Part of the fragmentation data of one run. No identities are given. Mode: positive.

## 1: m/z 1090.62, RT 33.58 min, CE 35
{"mz": [599.50,926.59,930.58,952.56,987.50,988.65,1013.71,1014.56,1015.49,1028.50], "intensity": [1,3,1,4,3,24,14,100,4,26]}

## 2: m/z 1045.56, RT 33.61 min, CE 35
{"mz": [562.09,583.61,710.07,762.78,821.24,901.11,974.20,987.88,996.58,1029.63], "intensity": [29,19,100,36,11,51,85,34,30,52]}

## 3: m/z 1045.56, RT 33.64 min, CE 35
{"mz": [423.42,511.31,581.37,599.19,669.44,719.02,899.33,982.31,983.31,1012.81], "intensity": [35,19,36,23,11,17,98,100,31,11]}

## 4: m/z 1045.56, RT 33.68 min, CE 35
{"mz": [441.28,595.59,622.61,725.78,771.54,873.47,904.64,982.40,987.68,1027.06], "intensity": [5,7,4,5,5,5,6,100,26,5]}

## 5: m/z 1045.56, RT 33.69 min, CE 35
{"mz": [581.31,899.01,982.62,983.60,988.68,989.38,1000.07,1000.76,1001.55,1028.47], "intensity": [8,10,50,100,50,8,12,9,6,16]}

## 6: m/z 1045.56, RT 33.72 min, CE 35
{"mz": [581.71,787.73,869.89,876.59,898.99,981.84,982.53,987.55,1001.31,1013.20], "intensity": [7,3,2,3,3,11,100,20,2,4]}

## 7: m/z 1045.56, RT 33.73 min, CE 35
{"mz": [586.06,671.34,775.42,869.95,954.28,977.68,981.87,983.45,988.76,1015.22], "intensity": [3,3,6,5,3,3,14,100,14,3]}

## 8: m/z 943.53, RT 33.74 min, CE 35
{"mz": [583.50,658.79,667.43,681.50,743.51,798.20,799.56,860.21,891.20,907.44], "intensity": [29,30,47,67,61,50,35,90,100,28]}

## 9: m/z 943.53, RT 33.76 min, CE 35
{"mz": [405.68,486.84,605.25,667.62,681.63,783.22,798.53,799.22,869.92,901.42], "intensity": [11,18,19,43,100,53,30,23,15,36]}

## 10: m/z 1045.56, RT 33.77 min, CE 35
{"mz": [766.73,880.68,925.48,981.40,982.44,983.12,987.64,1009.65], "intensity": [1,1,3,4,100,1,12,3]}

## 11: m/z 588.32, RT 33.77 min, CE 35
{"mz": [231.13,248.95,253.31,303.21,392.52,525.06,542.97,553.08,569.83,570.66], "intensity": [12,37,5,5,8,6,11,6,30,100]}

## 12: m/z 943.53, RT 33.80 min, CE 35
{"mz": [442.81,601.29,662.99,667.54,678.32,681.16,722.90,725.09,799.35,910.27], "intensity": [74,41,25,99,27,73,27,33,100,36]}

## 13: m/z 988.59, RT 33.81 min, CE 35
{"mz": [503.49,504.62,617.47,618.56,679.70,680.55,780.67,842.58,926.54,970.63], "intensity": [36,68,37,85,28,26,33,21,100,24]}

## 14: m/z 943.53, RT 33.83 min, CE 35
{"mz": [505.41,511.19,619.20,667.46,681.43,765.82,780.39,799.08,816.32,928.96], "intensity": [30,24,26,25,100,32,36,24,25,27]}

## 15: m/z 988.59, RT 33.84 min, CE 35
{"mz": [504.59,617.37,618.40,679.84,680.72,780.66,842.81,926.18,926.86,970.59], "intensity": [41,84,100,46,47,78,42,89,86,31]}

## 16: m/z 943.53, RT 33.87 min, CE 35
{"mz": [309.55,365.49,530.31,605.51,606.30,667.62,681.59,682.33,887.49,927.44], "intensity": [28,20,30,37,43,100,45,16,21,27]}

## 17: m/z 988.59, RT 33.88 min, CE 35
{"mz": [503.42,504.44,600.59,617.46,618.59,679.44,680.42,780.64,925.51,926.58], "intensity": [30,32,35,71,72,32,29,31,29,100]}

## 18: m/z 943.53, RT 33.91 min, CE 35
{"mz": [346.25,459.21,460.19,519.45,522.20,667.32,674.67,681.48,783.30,899.59], "intensity": [10,10,16,10,10,100,13,19,11,15]}

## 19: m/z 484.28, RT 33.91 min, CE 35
{"mz": [213.05,231.01,248.97,265.04,317.09,317.85,323.15,341.01,359.23,376.89], "intensity": [7,71,90,14,9,42,11,24,19,100]}

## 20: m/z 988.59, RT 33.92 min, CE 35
{"mz": [582.53,617.50,618.72,661.61,662.66,679.81,680.52,780.54,925.66,926.64], "intensity": [17,47,62,22,20,21,39,76,17,100]}

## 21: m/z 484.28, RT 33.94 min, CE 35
{"mz": [230.99,249.03,264.96,317.27,317.95,323.14,341.20,359.11,376.32,376.94], "intensity": [86,100,15,15,37,13,26,31,26,77]}

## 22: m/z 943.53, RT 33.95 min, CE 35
{"mz": [442.19,600.16,601.57,667.56,681.54,783.52,799.46,858.24,897.72,900.51], "intensity": [30,15,17,21,100,24,34,26,18,14]}

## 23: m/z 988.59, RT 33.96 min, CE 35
{"mz": [503.59,582.33,599.64,600.66,618.56,680.36,771.38,779.59,780.41,926.74], "intensity": [49,32,28,52,100,74,27,37,59,97]}

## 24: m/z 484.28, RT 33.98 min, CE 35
{"mz": [231.06,248.41,249.07,264.96,317.31,318.00,341.19,359.18,376.27,376.99], "intensity": [100,23,85,17,18,42,27,34,23,91]}

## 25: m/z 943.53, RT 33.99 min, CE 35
{"mz": [505.49,600.47,667.44,681.41,743.52,765.92,769.30,799.16,885.74,926.90], "intensity": [22,13,100,52,24,13,22,26,16,30]}

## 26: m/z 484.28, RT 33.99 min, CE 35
{"mz": [230.97,232.03,248.97,250.01,265.08,317.81,318.98,342.11,377.00,377.94], "intensity": [67,38,91,37,20,41,34,25,65,100]}

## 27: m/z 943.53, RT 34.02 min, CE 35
{"mz": [599.39,617.49,636.18,667.48,782.46,821.52,845.60,858.73,880.72,897.94], "intensity": [98,46,75,48,43,47,66,44,63,100]}

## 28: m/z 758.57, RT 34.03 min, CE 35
{"mz": [496.34,502.86,599.28,600.46,601.56,618.82,711.51,712.51,739.11,740.54], "intensity": [9,6,11,100,26,5,9,12,7,8]}

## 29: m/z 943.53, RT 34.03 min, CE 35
{"mz": [471.18,601.29,667.51,681.04,681.73,765.10,768.85,860.13,899.16,901.65], "intensity": [14,19,100,18,35,13,18,34,29,14]}

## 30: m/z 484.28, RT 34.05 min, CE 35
{"mz": [231.01,248.91,265.06,266.93,317.37,318.04,323.08,341.10,359.05,376.93], "intensity": [99,100,16,16,15,32,16,23,33,80]}

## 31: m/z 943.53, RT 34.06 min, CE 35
{"mz": [441.37,600.47,667.34,798.25,858.38,859.51,880.71,885.45,898.37,926.38], "intensity": [100,57,62,55,58,47,41,43,86,54]}

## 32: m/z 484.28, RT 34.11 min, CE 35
{"mz": [231.02,248.97,317.94,323.12,341.22,352.37,359.12,376.98,439.18,466.16], "intensity": [59,97,36,15,25,15,100,61,12,20]}

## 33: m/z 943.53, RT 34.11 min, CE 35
{"mz": [504.30,599.29,635.97,667.54,677.36,751.47,761.57,797.11,813.68,926.71], "intensity": [22,37,22,29,32,19,22,28,17,100]}

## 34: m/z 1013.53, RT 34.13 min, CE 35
{"mz": [576.60,805.16,858.35,875.19,916.34,925.30,928.36,968.01,976.48,995.62], "intensity": [51,100,36,31,29,56,55,43,40,55]}

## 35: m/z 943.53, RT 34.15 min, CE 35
{"mz": [423.54,441.59,599.40,616.94,621.31,797.06,857.96,896.98,899.95,925.11], "intensity": [26,35,73,23,20,100,17,45,20,39]}

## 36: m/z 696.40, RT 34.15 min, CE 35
{"mz": [413.37,421.35,439.14,457.23,485.10,503.06,516.55,615.08,632.94,643.21], "intensity": [4,3,12,100,4,9,5,15,4,3]}

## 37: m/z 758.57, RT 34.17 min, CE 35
{"mz": [473.45,496.49,599.53,600.51,601.52,711.37,712.87,715.23,717.17,734.45], "intensity": [9,8,100,29,7,11,15,10,17,7]}

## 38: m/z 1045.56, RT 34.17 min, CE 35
{"mz": [523.30,669.31,769.46,873.48,885.17,925.18,959.69,982.35,987.59,1027.31], "intensity": [74,72,68,65,45,56,42,100,42,60]}

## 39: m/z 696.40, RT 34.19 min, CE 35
{"mz": [413.13,439.21,456.65,457.36,485.17,503.18,516.50,597.40,615.07,632.96], "intensity": [7,14,14,100,6,10,6,6,17,6]}

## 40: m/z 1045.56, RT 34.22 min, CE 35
{"mz": [457.39,530.04,549.04,780.71,884.68,961.31,962.34,1000.20,1002.56,1028.30], "intensity": [68,68,100,50,64,94,68,68,85,54]}

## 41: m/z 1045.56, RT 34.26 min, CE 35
{"mz": [423.41,582.42,713.44,722.46,737.35,806.42,866.48,895.46,954.91,965.51], "intensity": [38,18,19,39,100,47,22,22,32,19]}

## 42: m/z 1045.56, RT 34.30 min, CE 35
{"mz": [613.74,691.23,740.03,779.78,884.20,960.99,992.44,1011.94,1028.16,1029.22], "intensity": [31,56,33,20,43,32,22,50,50,100]}

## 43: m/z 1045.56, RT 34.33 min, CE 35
{"mz": [339.46,623.55,713.24,743.35,802.99,809.02,900.35,981.90,1010.52,1027.76], "intensity": [45,38,65,41,32,22,21,62,52,100]}

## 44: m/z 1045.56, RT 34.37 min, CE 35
{"mz": [511.67,582.58,620.46,646.36,704.52,883.58,898.65,961.40,984.38,986.25], "intensity": [36,81,53,55,67,56,31,100,55,32]}

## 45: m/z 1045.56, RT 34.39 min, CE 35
{"mz": [502.39,716.59,855.84,901.04,961.61,986.21,991.32,1001.54,1029.64,1032.12], "intensity": [24,46,29,18,49,49,22,12,61,100]}

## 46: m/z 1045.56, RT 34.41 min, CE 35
{"mz": [424.66,581.38,900.32,910.66,937.63,960.68,978.48,990.17,1002.54,1013.40], "intensity": [37,88,60,51,39,45,43,83,100,57]}

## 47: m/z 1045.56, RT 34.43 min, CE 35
{"mz": [450.45,749.99,805.45,811.55,884.29,927.59,957.38,961.81,962.47,1016.80], "intensity": [35,49,38,40,35,77,46,65,100,37]}

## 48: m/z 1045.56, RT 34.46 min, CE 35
{"mz": [363.09,374.05,660.31,803.44,833.30,909.86,961.09,999.81,1002.57,1028.37], "intensity": [71,41,66,47,66,100,70,54,55,99]}

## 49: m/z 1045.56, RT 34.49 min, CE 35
{"mz": [496.43,648.01,781.42,814.33,875.85,932.71,944.78,982.87,987.63,1001.58], "intensity": [43,45,36,39,17,100,22,50,16,25]}

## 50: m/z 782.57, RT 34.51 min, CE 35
{"mz": [502.40,520.49,570.58,620.96,695.55,697.03,719.37,722.51,723.56,764.41], "intensity": [54,16,14,15,16,19,13,100,71,44]}

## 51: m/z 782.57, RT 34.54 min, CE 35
{"mz": [375.74,502.09,520.34,598.61,692.66,701.24,721.62,722.44,723.34,763.77], "intensity": [17,28,12,20,12,14,22,100,89,13]}

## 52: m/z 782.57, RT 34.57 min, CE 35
{"mz": [502.49,520.38,598.75,599.65,609.17,722.46,723.10,723.72,738.51,764.35], "intensity": [43,25,27,22,13,100,40,14,25,23]}

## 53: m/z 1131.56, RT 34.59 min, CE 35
{"mz": [522.18,1029.40,1047.23,1058.75,1084.78,1087.13,1087.91,1109.14,1111.13,1113.44], "intensity": [31,43,86,16,100,31,40,21,67,97]}

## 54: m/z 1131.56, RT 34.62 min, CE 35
{"mz": [615.79,985.73,989.53,995.02,1013.58,1017.50,1023.29,1046.18,1085.44,1113.68], "intensity": [43,23,14,10,51,44,32,68,49,100]}

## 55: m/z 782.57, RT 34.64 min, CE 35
{"mz": [471.00,502.34,520.51,607.64,637.59,697.67,721.95,722.76,723.58,738.69], "intensity": [18,22,21,11,21,14,21,100,57,16]}

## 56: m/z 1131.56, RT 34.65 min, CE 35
{"mz": [423.33,581.33,599.14,655.31,673.16,718.78,775.35,831.16,849.15,899.06], "intensity": [76,100,49,57,29,24,49,22,36,95]}

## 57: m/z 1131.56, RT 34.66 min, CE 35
{"mz": [474.41,618.39,629.57,969.62,1003.71,1036.57,1059.40,1074.79,1087.64,1113.66], "intensity": [43,43,29,30,31,61,80,46,100,35]}

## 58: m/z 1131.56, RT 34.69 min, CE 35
{"mz": [423.34,511.49,581.38,599.29,655.20,673.08,775.24,831.01,848.97,899.06], "intensity": [87,24,93,55,67,36,67,28,43,100]}

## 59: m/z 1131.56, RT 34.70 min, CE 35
{"mz": [575.59,864.73,885.78,900.95,968.36,1020.96,1047.38,1056.84,1096.66,1114.76], "intensity": [22,37,36,47,34,42,22,55,100,54]}

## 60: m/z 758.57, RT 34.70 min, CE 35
{"mz": [429.36,478.15,496.43,502.77,599.95,600.55,601.44,615.66,712.27,740.03], "intensity": [6,6,7,14,20,100,25,5,10,8]}

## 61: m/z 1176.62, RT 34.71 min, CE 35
{"mz": [615.25,616.14,1056.53,1090.02,1090.70,1131.07,1131.91,1132.54,1133.29,1158.42], "intensity": [2,3,4,4,4,4,6,100,2,1]}

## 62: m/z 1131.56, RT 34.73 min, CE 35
{"mz": [405.43,423.38,581.35,599.24,655.17,669.38,673.10,775.21,849.10,899.22], "intensity": [22,76,100,47,56,26,23,60,34,78]}

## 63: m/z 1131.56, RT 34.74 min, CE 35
{"mz": [464.43,841.21,961.98,1018.36,1043.67,1045.25,1047.35,1086.03,1100.55,1115.33], "intensity": [9,15,28,100,15,35,29,31,60,43]}

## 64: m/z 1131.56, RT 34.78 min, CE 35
{"mz": [627.51,755.54,790.37,902.41,981.45,984.65,993.74,1000.24,1002.37,1085.26], "intensity": [73,91,74,100,83,74,62,45,52,72]}

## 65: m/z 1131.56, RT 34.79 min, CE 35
{"mz": [899.29,990.43,1015.94,1047.71,1060.24,1090.16,1114.43,1115.04], "intensity": [19,64,40,100,42,70,43,15]}

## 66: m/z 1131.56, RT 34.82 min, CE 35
{"mz": [739.90,809.65,852.94,859.18,987.80,995.64,1017.65,1063.78,1085.40,1087.72], "intensity": [21,63,46,32,56,14,35,100,83,31]}

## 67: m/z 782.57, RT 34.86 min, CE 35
{"mz": [502.49,520.33,598.01,598.68,599.60,602.62,721.37,722.43,723.44,736.68], "intensity": [26,19,15,15,22,9,11,100,71,13]}

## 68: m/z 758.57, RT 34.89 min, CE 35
{"mz": [502.55,598.92,599.55,600.57,601.64,711.34,712.45,713.43,739.28,740.38], "intensity": [6,7,100,47,9,7,7,5,4,5]}

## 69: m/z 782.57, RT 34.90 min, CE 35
{"mz": [502.55,598.47,697.09,697.99,719.44,721.70,722.46,723.36,738.14,747.11], "intensity": [18,14,16,8,9,24,100,43,9,12]}

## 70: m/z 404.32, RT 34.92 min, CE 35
{"mz": [300.78,323.26,341.26,357.85,359.18,386.21], "intensity": [1,3,100,2,24,4]}

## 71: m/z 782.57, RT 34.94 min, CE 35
{"mz": [502.47,525.44,598.57,599.47,664.46,719.34,722.51,723.47,747.37,764.33], "intensity": [41,13,33,13,17,18,100,83,37,21]}

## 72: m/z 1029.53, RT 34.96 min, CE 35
{"mz": [335.18,423.60,617.51,841.43,866.87,881.61,885.58,944.78,951.57,983.29], "intensity": [26,28,28,66,33,50,65,100,64,32]}

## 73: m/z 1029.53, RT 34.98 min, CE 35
{"mz": [480.97,624.63,745.42,885.57,944.41,965.64,969.25,971.79,983.23,1000.18], "intensity": [27,15,14,14,100,12,19,16,30,18]}

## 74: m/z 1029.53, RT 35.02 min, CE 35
{"mz": [515.55,577.51,788.36,849.54,880.53,885.37,944.32,966.46,983.34,1022.39], "intensity": [22,20,25,20,18,58,100,36,67,19]}

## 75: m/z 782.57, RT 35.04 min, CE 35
{"mz": [456.64,457.33,520.65,701.11,718.45,719.27,722.47,723.54,729.28,747.15], "intensity": [11,48,15,16,14,27,62,22,15,100]}

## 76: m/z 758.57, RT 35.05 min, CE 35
{"mz": [496.45,599.53,600.53,601.54,647.77,711.33,712.16,715.48,723.10,739.44], "intensity": [3,100,45,12,3,8,4,7,3,4]}

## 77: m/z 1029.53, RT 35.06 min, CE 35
{"mz": [583.04,637.18,661.88,739.53,873.76,944.63,950.70,952.13,961.80,1010.81], "intensity": [25,24,34,22,19,100,40,24,32,23]}

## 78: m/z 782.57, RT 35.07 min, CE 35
{"mz": [457.25,471.31,520.35,701.25,704.00,718.77,722.44,723.50,737.18,747.15], "intensity": [29,11,16,23,11,11,37,74,10,100]}

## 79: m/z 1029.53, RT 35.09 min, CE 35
{"mz": [423.34,441.29,581.42,599.29,617.02,673.18,690.87,797.32,849.09,867.19], "intensity": [32,41,14,62,47,100,23,52,20,17]}

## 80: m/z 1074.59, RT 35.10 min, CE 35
{"mz": [615.27,616.32,988.38,998.27,1027.50,1030.49,1056.36], "intensity": [2,1,6,3,1,100,3]}

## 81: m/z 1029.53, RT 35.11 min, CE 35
{"mz": [344.61,617.49,688.27,781.48,841.33,885.83,897.29,945.38,951.62,973.10], "intensity": [36,100,68,46,39,92,56,72,41,30]}

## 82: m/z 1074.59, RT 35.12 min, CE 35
{"mz": [616.08,617.37,903.87,987.70,990.43,1013.51,1029.60,1030.58,1031.66,1047.05], "intensity": [2,3,2,2,2,2,5,10,100,2]}

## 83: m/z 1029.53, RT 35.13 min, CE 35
{"mz": [423.39,441.36,581.41,599.26,616.99,673.31,691.07,797.12,849.16,866.94], "intensity": [46,41,16,81,50,100,23,76,24,25]}

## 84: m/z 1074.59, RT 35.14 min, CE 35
{"mz": [615.09,616.14,988.50,989.21,998.14,1029.51,1030.57], "intensity": [1,1,4,1,2,4,100]}

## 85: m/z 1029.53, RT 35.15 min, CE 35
{"mz": [417.39,685.80,868.59,885.84,887.27,912.33,951.54,972.06,983.12,1012.61], "intensity": [27,29,23,100,25,38,26,43,30,31]}

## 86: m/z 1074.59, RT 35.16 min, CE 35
{"mz": [617.02,805.37,904.99,911.67,980.85,998.22,999.13,1029.89,1031.44,1032.21], "intensity": [5,2,2,2,2,4,3,5,100,1]}

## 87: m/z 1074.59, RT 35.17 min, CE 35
{"mz": [599.26,617.09,673.23,691.11,797.22,867.16,1028.52,1029.21,1030.56,1031.69], "intensity": [2,3,4,3,4,3,21,100,10,2]}

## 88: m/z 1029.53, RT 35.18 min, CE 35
{"mz": [458.03,757.50,789.23,813.32,867.92,925.44,943.31,944.21,948.51,983.29], "intensity": [79,50,60,86,73,97,39,70,100,95]}

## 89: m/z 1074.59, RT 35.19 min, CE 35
{"mz": [616.21,772.00,819.63,868.64,941.87,949.52,989.27,998.43,1029.82,1031.54], "intensity": [3,2,4,3,4,5,6,3,7,100]}

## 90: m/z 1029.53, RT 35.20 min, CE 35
{"mz": [617.64,634.94,662.11,796.93,885.56,925.97,945.00,962.23,966.71,986.37], "intensity": [58,55,63,69,100,100,48,42,64,66]}

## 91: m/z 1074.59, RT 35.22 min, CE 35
{"mz": [616.95,673.23,690.92,797.22,848.98,867.14,1028.36,1029.09,1030.53,1031.67], "intensity": [4,4,3,3,3,3,7,100,8,2]}

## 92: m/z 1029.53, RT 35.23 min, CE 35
{"mz": [661.72,750.01,775.43,788.23,885.63,903.91,925.69,951.82,987.24,1010.82], "intensity": [26,43,22,26,42,39,20,23,22,100]}

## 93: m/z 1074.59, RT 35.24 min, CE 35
{"mz": [452.56,741.28,784.38,917.56,944.33,987.56,989.75,990.73,1007.53,1031.61], "intensity": [4,6,10,5,5,4,5,8,4,100]}

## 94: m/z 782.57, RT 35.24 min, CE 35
{"mz": [407.47,435.53,453.16,457.31,471.33,598.64,719.18,722.46,723.49,737.05], "intensity": [17,21,53,28,100,17,23,67,60,20]}

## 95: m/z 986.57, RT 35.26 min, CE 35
{"mz": [499.45,501.66,598.34,616.53,678.54,679.41,696.46,738.50,924.40,925.64], "intensity": [13,38,20,100,34,17,16,12,94,13]}

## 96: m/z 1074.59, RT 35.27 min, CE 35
{"mz": [407.17,571.41,616.30,718.69,744.55,772.39,988.86,989.55,1028.37,1030.66], "intensity": [2,3,2,4,3,3,8,16,2,100]}

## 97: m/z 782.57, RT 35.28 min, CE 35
{"mz": [407.34,435.31,441.30,453.39,471.22,520.44,722.60,723.46,738.35,764.28], "intensity": [43,41,26,93,82,31,100,55,21,25]}

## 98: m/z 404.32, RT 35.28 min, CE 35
{"mz": [137.15,323.15,341.23,358.53,359.30,386.37], "intensity": [1,6,100,5,19,2]}

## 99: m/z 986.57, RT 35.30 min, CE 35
{"mz": [597.24,602.96,614.86,615.48,633.02,779.19,795.25,923.21,940.38,941.14], "intensity": [2,3,6,3,3,3,9,3,17,100]}

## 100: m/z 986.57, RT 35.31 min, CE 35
{"mz": [502.91,617.18,705.50,824.42,870.50,919.62,924.59,925.61,941.55,969.33], "intensity": [30,33,38,27,36,34,100,41,87,66]}

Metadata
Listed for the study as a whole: Medicago truncatula, blank sample
MS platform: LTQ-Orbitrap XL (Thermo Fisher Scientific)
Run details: treatment: Unlabeled; cultivar: Jemalong A17; organism: Medicago truncatula; tissue: shoot
Study: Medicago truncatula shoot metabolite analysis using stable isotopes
